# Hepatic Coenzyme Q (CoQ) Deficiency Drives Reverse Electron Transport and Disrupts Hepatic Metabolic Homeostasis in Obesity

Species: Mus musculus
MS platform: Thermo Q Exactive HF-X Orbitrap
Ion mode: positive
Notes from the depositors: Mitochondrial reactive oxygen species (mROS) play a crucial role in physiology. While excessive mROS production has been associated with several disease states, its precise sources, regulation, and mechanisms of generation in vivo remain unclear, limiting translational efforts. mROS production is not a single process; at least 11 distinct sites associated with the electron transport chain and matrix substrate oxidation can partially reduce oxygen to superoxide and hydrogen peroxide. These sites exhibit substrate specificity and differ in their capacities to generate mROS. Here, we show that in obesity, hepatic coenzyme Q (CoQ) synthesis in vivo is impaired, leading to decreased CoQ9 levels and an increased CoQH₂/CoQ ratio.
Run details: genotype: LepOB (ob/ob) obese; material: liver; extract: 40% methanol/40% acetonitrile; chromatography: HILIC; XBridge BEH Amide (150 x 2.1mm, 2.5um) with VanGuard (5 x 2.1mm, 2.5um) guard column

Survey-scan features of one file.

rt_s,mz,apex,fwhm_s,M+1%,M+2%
241,251.068,3.3e4,9,-,-
241,374.048,3.1e4,9,-,-
241,276.013,2.9e4,9,-,-
241,306.081,2.8e4,7,-,-
241,246.005,2.7e4,7,-,-
241,358.016,2.6e4,9,-,-
241,255.035,2.2e4,7,-,-
241,322.023,2.0e4,7,-,-
241,357.953,1.8e4,9,-,-
241,227.994,1.8e4,6,-,-
241,133.099,1.6e4,6,-,-
241,229.086,1.5e4,7,-,-
241,329.142,1.5e4,6,-,-
241,387.994,1.5e4,9,-,-
243,269.021,1.2e5,9,20,52
243,166.073,1.2e5,9,-,-
243,204.028,8.3e4,9,-,-
243,216.059,7.1e4,9,-,-
243,293.078,4.6e4,9,-,-
243,252.102,4.2e4,10,-,-
243,286.047,4.0e4,9,-,-
243,253.037,3.6e4,9,-,-
243,248.043,3.4e4,9,-,-
243,210.041,3.3e4,9,-,-
243,104.959,3.2e4,45,-,-
243,282.030,2.9e4,9,-,-
243,381.978,2.1e4,9,-,-
243,250.034,2.0e4,11,-,-
243,228.052,1.7e4,10,-,-
243,359.951,1.5e4,6,-,-
243,398.009,1.4e4,6,-,-
243,221.163,1.4e4,76,-,-
244,202.119,6.2e4,14,-,-
244,173.991,1.4e4,42,-,-
245,139.050,1.6e5,7,-,-
245,241.999,2.5e4,6,-,-
245,281.090,1.7e4,24,-,-
245,146.948,1.4e4,86,-,-
247,144.950,3.1e4,31,-,-
248,147.984,1.7e5,86,-,-
248,175.083,2.0e4,100,-,-
250,413.138,1.7e5,6,21,-
250,274.941,1.1e5,55,13,-
250,210.899,9.9e4,86,-,-
250,212.897,8.5e4,86,-,-
250,267.885,4.1e4,39,-,-
250,182.026,1.8e4,25,-,-
250,416.868,1.7e4,40,-,-
250,106.958,1.6e4,73,-,-
250,155.082,1.5e4,13,-,-
251,189.053,6.3e4,83,-,-
251,334.865,2.3e4,42,-,-
251,214.895,2.2e4,87,-,-
251,440.829,1.4e4,14,-,-
253,202.922,1.3e5,45,-,-
253,162.929,7.3e4,46,-,-
253,140.038,7.1e4,7,-,-
253,268.893,6.8e4,45,-,-
253,410.851,1.4e4,9,-,-
254,240.121,4.3e4,6,-,-
254,180.100,3.2e4,4,-,-
254,171.077,3.0e4,11,-,-
254,144.063,2.4e4,11,-,-
254,278.938,2.3e4,50,-,-
254,374.858,2.2e4,16,-,-
254,215.126,1.9e4,100,-,-
254,229.034,1.7e4,21,-,-
256,144.928,5.5e4,50,-,-
256,159.065,1.5e4,8,-,-
257,168.946,1.2e5,20,-,-
257,542.174,1.1e5,6,-,-
257,271.591,1.0e5,4,-,-
257,276.940,1.0e5,52,-,-
257,274.910,8.3e4,10,-,-
257,212.103,6.4e4,6,-,-
257,240.056,6.4e4,54,-,-
257,113.108,5.4e4,161,-,-
257,228.098,5.3e4,4,-,-
257,335.125,5.2e4,16,20,-
257,194.079,3.7e4,12,-,-
257,168.063,3.4e4,6,-,-
257,340.882,3.1e4,7,-,-
257,156.033,2.9e4,6,-,-
257,227.035,2.9e4,24,-,-
257,318.900,2.8e4,13,-,-
257,136.062,2.7e4,10,-,-
257,293.102,2.4e4,7,-,-
257,343.004,2.4e4,18,-,-
257,308.886,2.3e4,19,-,-
257,85.029,2.1e4,6,-,-
257,214.032,2.0e4,6,-,-
257,164.991,2.0e4,52,-,-
257,163.123,2.0e4,29,-,-
257,257.100,1.9e4,10,-,-
257,345.002,1.8e4,46,-,-
257,157.134,1.7e4,16,-,-
257,157.084,1.6e4,21,-,-
257,206.118,1.6e4,71,-,-
257,402.882,1.5e4,11,-,-
257,351.099,1.5e4,14,-,-
257,140.107,1.4e4,33,-,-
258,212.149,1.6e5,41,10,-
258,177.139,1.1e5,99,12,-
258,219.098,9.9e4,6,-,-
258,244.079,8.0e4,10,-,-
258,152.071,7.9e4,11,-,-
258,107.071,7.5e4,33,-,-
258,313.143,7.3e4,142,-,-
258,222.113,6.9e4,13,-,-
258,393.298,6.5e4,14,21,-
258,241.080,6.5e4,6,-,-
258,301.141,5.8e4,88,-,-
258,413.266,5.5e4,13,-,-
258,191.154,5.4e4,27,-,-
258,162.993,5.1e4,49,-,-
258,165.139,4.4e4,75,-,-
258,242.054,3.3e4,74,-,-
258,330.137,3.2e4,16,-,-
258,300.126,3.0e4,19,-,-
258,155.070,2.7e4,12,-,-
258,130.967,2.4e4,11,-,-
258,136.074,2.2e4,54,-,-
258,128.071,2.1e4,13,-,-
258,117.103,1.9e4,152,-,-
258,83.086,1.9e4,69,-,-
258,250.892,1.8e4,17,-,-
258,700.627,1.7e4,24,-,-
258,180.102,1.7e4,16,-,-
258,229.051,1.6e4,11,-,-
258,381.297,1.6e4,9,-,-
258,371.163,1.6e4,10,-,-
258,296.918,1.6e4,32,-,-
258,277.071,1.5e4,6,-,-
258,145.015,1.5e4,12,-,-
258,247.227,1.5e4,109,-,-
258,316.188,1.5e4,10,-,-
258,295.098,1.4e4,24,-,-
260,104.071,7.6e4,10,-,-
260,192.102,5.3e4,17,-,-
260,278.065,3.3e4,6,-,-
260,128.107,3.3e4,17,-,-
260,189.073,3.2e4,9,-,-
260,197.165,2.7e4,21,-,-
260,172.097,2.5e4,13,-,-
260,205.170,2.4e4,103,-,-
260,705.583,2.0e4,12,-,-
260,315.087,1.9e4,7,-,-
260,243.134,1.8e4,11,-,-
260,261.110,1.8e4,9,-,-
260,106.087,1.8e4,35,-,-
260,180.150,1.7e4,105,-,-
260,251.056,1.4e4,6,-,-
261,359.124,1.4e5,8,-,-
261,209.979,1.1e5,6,-,-
261,157.061,1.0e5,6,-,-
261,167.049,9.7e4,12,-,-
261,265.116,7.2e4,13,15,-
261,240.109,6.7e4,8,-,-
261,95.061,6.3e4,6,-,-
261,288.087,5.9e4,10,-,-
261,189.031,4.9e4,6,-,-
261,386.124,4.7e4,8,-,-
261,430.162,4.6e4,7,-,-
261,281.048,3.1e4,6,-,-
261,239.002,3.1e4,7,-,-
261,289.071,2.6e4,9,-,-
261,231.084,2.3e4,11,-,-
261,261.077,2.3e4,9,-,-
261,171.138,2.1e4,150,-,-
261,196.181,1.9e4,58,-,-
261,334.137,1.9e4,7,-,-
261,165.102,1.9e4,13,-,-
261,251.185,1.8e4,86,-,-
261,337.142,1.8e4,16,-,-
261,196.154,1.7e4,11,-,-
261,211.181,1.7e4,20,-,-
261,287.092,1.7e4,9,-,-
261,330.098,1.6e4,7,-,-
261,184.145,1.6e4,12,-,-
261,375.098,1.5e4,7,-,-
261,81.045,1.4e4,11,-,-
263,244.014,6.6e4,8,-,-
263,166.108,5.3e4,7,-,-
263,202.988,3.2e4,6,-,-
263,246.013,3.1e4,7,-,-
263,276.181,2.5e4,7,-,-
263,143.118,2.2e4,8,-,-
263,307.065,1.9e4,12,-,-
264,198.087,9.7e4,8,-,-
264,545.030,7.3e4,50,-,-
264,158.154,4.5e4,60,-,-
264,123.092,4.3e4,16,-,-
264,422.011,2.1e4,42,-,-
264,196.145,1.9e4,17,-,-
264,254.081,1.7e4,7,-,-
264,179.126,1.7e4,133,-,-
264,133.076,1.6e4,21,-,-
264,149.002,1.5e4,12,-,-
264,172.170,1.5e4,146,-,-
264,232.170,1.5e4,90,-,-
